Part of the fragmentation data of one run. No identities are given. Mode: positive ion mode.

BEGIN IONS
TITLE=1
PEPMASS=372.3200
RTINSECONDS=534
111.043 65
112.047 3
129.054 100
130.056 9
133.085 2
143.068 3
147.064 67
148.067 2
174.991 3
276.143 2
285.006 6
339.979 2
344.270 2
END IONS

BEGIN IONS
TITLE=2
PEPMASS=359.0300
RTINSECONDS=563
103.075 100
104.078 7
133.085 58
147.100 49
177.110 7
188.155 4
284.892 4
341.212 7
END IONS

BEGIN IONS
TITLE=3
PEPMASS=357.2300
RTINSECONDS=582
102.067 24
124.080 13
133.085 100
146.092 7
155.098 7
177.110 35
END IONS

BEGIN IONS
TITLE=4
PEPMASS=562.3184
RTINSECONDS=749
59.919 5
89.060 7
92.037 10
105.033 48
175.074 100
176.077 11
181.863 5
219.099 26
254.135 7
267.915 5
381.090 5
428.882 6
508.534 5
END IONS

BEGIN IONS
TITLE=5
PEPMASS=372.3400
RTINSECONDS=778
105.033 4
111.043 61
112.046 6
129.054 100
130.057 9
143.069 3
147.064 64
148.067 4
163.020 1
195.078 1
223.074 2
269.061 1
285.007 1
354.333 4
END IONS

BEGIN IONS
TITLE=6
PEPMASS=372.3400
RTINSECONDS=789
111.043 60
112.047 5
129.054 100
130.057 8
143.069 3
147.064 55
148.068 5
354.331 5
355.339 1
END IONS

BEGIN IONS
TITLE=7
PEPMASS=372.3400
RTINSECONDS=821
111.043 63
112.047 4
129.054 100
130.057 8
143.069 2
147.064 63
148.067 6
354.333 12
355.336 3
END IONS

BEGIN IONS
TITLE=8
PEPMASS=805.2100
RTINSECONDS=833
231.055 29
233.051 13
243.059 12
244.058 8
267.031 13
269.029 17
279.058 9
301.138 23
406.058 14
408.055 11
413.262 100
414.266 38
423.082 9
425.081 12
END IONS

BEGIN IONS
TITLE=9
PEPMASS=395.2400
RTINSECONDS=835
149.022 27
149.927 2
150.025 28
151.027 21
265.185 3
281.170 6
289.700 3
387.692 4
393.293 100
END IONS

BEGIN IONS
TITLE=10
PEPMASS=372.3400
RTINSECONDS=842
111.043 65
112.047 4
129.053 100
130.057 9
143.068 3
147.064 66
148.067 6
354.333 4
END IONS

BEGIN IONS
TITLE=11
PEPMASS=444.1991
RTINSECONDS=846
73.029 9
74.097 14
116.908 7
253.780 8
377.026 9
444.199 100
END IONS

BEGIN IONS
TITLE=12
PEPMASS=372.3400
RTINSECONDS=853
111.043 61
112.047 5
129.054 100
130.057 8
143.069 3
147.064 64
148.067 5
161.080 1
354.335 2
END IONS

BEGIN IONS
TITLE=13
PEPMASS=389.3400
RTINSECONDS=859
111.043 9
121.064 2
129.054 19
130.057 1
147.064 14
149.022 100
167.032 9
END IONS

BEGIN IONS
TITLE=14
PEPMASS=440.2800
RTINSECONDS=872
149.058 15
267.120 50
285.131 25
310.129 10
311.127 100
312.133 7
END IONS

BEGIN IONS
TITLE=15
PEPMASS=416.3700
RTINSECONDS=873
119.069 3
149.058 8
163.110 3
205.121 1
219.172 10
220.176 2
267.120 100
268.123 22
269.125 3
285.131 32
286.134 7
287.137 1
323.182 23
324.186 6
END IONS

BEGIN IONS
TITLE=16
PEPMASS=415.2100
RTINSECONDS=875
119.070 3
119.085 12
149.058 8
163.110 4
219.172 9
267.120 100
268.124 18
269.125 2
285.130 34
286.135 8
301.137 5
323.182 23
324.186 6
413.262 5
END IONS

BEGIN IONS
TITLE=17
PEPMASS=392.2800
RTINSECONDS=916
149.022 100
150.025 11
167.032 7
281.170 1
END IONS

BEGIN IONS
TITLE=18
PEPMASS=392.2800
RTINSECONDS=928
149.022 100
150.025 11
167.032 8
281.169 2
END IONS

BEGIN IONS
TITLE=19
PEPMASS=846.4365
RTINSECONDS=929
63.915 4
66.997 5
73.930 5
109.970 5
119.085 100
120.088 10
135.079 28
136.106 7
202.179 6
558.565 6
569.523 7
763.389 7
END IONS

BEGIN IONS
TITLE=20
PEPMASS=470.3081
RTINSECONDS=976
76.979 6
83.049 8
83.971 6
92.037 12
139.157 6
149.059 10
175.095 100
219.172 16
267.120 26
323.145 14
323.181 11
379.207 8
END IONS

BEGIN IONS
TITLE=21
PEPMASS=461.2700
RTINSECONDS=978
129.054 4
135.079 72
136.083 7
144.101 7
145.098 2
146.149 2
150.165 3
236.147 100
237.150 7
359.021 5
442.349 56
443.349 28
END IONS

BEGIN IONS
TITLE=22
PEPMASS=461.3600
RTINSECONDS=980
135.079 71
136.083 6
144.101 8
147.064 5
210.773 3
236.147 100
237.150 6
263.240 4
359.024 6
442.348 76
443.350 9
461.362 31
END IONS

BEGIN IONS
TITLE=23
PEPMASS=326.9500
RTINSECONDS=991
98.984 100
105.069 4
116.052 3
133.084 2
174.991 16
176.987 3
197.944 14
225.973 5
251.005 4
263.006 31
268.977 5
270.989 2
285.007 4
326.949 84
END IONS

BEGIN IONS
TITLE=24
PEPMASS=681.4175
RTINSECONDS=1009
50.985 4
58.998 4
70.985 5
80.995 4
105.069 7
133.064 66
151.074 100
152.077 6
179.105 98
180.108 10
261.760 4
416.976 5
END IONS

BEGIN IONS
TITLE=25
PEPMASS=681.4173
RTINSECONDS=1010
66.916 3
67.064 3
105.069 15
129.827 3
133.064 72
134.067 5
142.859 3
151.074 86
152.078 13
171.931 3
179.105 100
180.108 12
364.132 3
674.930 4
END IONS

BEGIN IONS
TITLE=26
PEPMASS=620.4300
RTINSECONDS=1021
177.110 4
233.187 5
277.213 13
278.217 3
307.260 41
308.263 12
309.275 100
310.279 21
393.684 3
398.883 3
519.202 4
END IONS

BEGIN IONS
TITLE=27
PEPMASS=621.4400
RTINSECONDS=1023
177.110 4
233.187 14
262.228 3
277.213 17
277.258 4
307.260 40
308.262 15
309.276 100
310.279 28
412.959 4
END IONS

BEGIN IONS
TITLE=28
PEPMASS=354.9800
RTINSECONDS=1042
116.052 5
117.090 8
133.085 23
134.088 3
177.110 3
195.121 9
196.124 3
207.964 3
225.974 19
279.036 4
283.107 5
291.037 47
292.038 3
354.980 100
END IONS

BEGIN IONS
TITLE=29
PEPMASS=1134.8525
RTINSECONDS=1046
81.070 5
92.038 10
186.780 5
220.086 5
249.839 5
284.689 5
309.275 100
310.279 30
311.281 7
437.037 6
476.068 6
780.325 7
906.769 6
1086.464 6
END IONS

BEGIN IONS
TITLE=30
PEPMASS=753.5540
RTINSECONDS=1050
120.966 13
144.866 6
164.008 25
184.930 6
309.276 100
310.278 10
583.063 7
591.527 8
592.535 7
END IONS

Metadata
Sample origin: Theonella swinhoei
Acquired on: Q Exactive
Strain: yellow chemotype
Study: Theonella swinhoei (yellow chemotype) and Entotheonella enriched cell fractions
